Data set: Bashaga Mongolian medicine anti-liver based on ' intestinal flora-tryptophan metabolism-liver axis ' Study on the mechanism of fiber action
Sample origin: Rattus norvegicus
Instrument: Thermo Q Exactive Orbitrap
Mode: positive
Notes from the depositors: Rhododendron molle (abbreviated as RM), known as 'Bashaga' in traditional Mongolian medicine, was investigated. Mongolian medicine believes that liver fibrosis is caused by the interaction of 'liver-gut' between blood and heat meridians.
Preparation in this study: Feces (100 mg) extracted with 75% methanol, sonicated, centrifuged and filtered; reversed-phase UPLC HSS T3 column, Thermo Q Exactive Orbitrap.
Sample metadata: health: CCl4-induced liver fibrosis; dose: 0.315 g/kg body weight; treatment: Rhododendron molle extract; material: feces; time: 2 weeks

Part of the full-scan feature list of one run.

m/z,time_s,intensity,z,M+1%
125.9613,128,5.4e5,-,-
177.9797,128,4.8e5,-,-
178.9599,128,3.8e5,-,-
159.9621,128,3.2e5,-,-
141.9662,128,3.2e5,-,-
201.9720,128,2.9e5,-,-
229.9746,128,2.8e5,-,-
187.9641,128,2.5e5,-,-
119.9512,131,3.7e5,-,-
148.0605,137,6.6e5,-,-
247.9852,137,6.0e5,-,-
106.0503,137,4.7e5,-,-
172.1081,137,4.5e5,-,-
157.9900,137,4.2e5,-,-
219.0976,137,3.5e5,-,-
199.0165,137,3.0e5,-,-
217.9747,137,2.8e5,-,-
118.9429,139,2.2e6,1,5
251.0212,139,1.8e6,-,-
218.0111,139,1.6e6,-,-
155.9746,139,1.5e6,-,-
131.9299,139,1.0e6,-,-
136.9533,139,8.6e5,-,-
141.9529,139,7.8e5,-,-
208.1181,139,4.3e5,-,-
142.9558,139,3.4e5,-,-
289.0844,139,3.2e5,-,-
188.1031,139,3.2e5,-,-
295.8706,139,2.6e5,-,-
277.8599,139,2.5e5,-,-
335.9462,139,2.4e5,-,-
157.9740,141,2.6e6,-,-
142.9591,141,2.2e6,-,-
148.9771,141,1.9e6,-,-
246.8622,141,1.9e6,-,-
276.8967,141,1.8e6,-,-
140.9618,141,1.7e6,-,-
287.8887,141,1.7e6,-,-
241.8839,141,1.5e6,-,-
163.9650,141,1.3e6,1,11
259.8943,141,1.2e6,-,-
282.8833,141,1.2e6,-,-
107.9509,141,1.1e6,-,-
162.9689,141,9.5e5,-,-
182.9620,141,8.7e5,-,-
114.9566,141,8.4e5,-,-
236.8780,141,7.9e5,-,-
135.9455,141,7.6e5,-,-
141.9645,141,6.8e5,-,-
186.9811,141,6.2e5,-,-
224.1394,141,5.9e5,-,-
176.9720,141,5.3e5,-,-
262.8776,141,5.1e5,-,-
253.8806,141,4.7e5,-,-
281.8757,141,4.0e5,-,-
115.9797,141,3.5e5,-,-
231.8992,141,3.5e5,-,-
116.9520,141,3.5e5,-,-
363.7898,141,3.4e5,-,-
218.8678,141,3.2e5,-,-
242.8917,141,3.0e5,-,-
108.9587,141,2.8e5,-,-
254.8885,141,2.8e5,-,-
118.9677,141,2.7e5,-,-
235.8703,141,2.7e5,-,-
248.9008,141,2.7e5,-,-
115.0757,141,2.5e5,-,-
258.8861,141,2.5e5,-,-
285.8935,141,2.5e5,-,-
221.9623,141,2.4e5,-,-
163.9402,141,2.4e5,-,-
318.7922,141,2.3e5,-,-
303.8838,141,2.3e5,-,-
118.0910,141,2.3e5,-,-
275.8890,141,2.3e5,-,-
263.8759,141,2.2e5,-,-
184.0606,143,7.7e5,-,-
162.0762,143,4.3e5,-,-
166.0501,143,4.2e5,-,-
148.0969,143,3.4e5,-,-
162.1126,145,1.5e6,-,-
437.2130,145,1.3e6,1,25
217.1547,145,1.1e6,-,-
206.1025,145,9.5e5,-,-
188.0918,145,8.6e5,-,-
169.9900,145,8.2e5,-,-
246.1085,145,8.2e5,-,-
204.0439,145,5.7e5,-,-
241.9747,145,5.1e5,-,-
173.0923,145,4.3e5,-,-
141.9530,145,3.7e5,-,-
129.0548,145,3.5e5,-,-
305.1345,145,3.3e5,-,-
202.1075,145,3.2e5,-,-
250.1285,145,2.8e5,-,-
128.0821,145,2.3e5,-,-
130.0976,145,2.2e5,-,-
130.0865,147,2.4e6,1,6
189.1235,147,2.2e6,-,-
231.1704,147,2.2e6,-,-
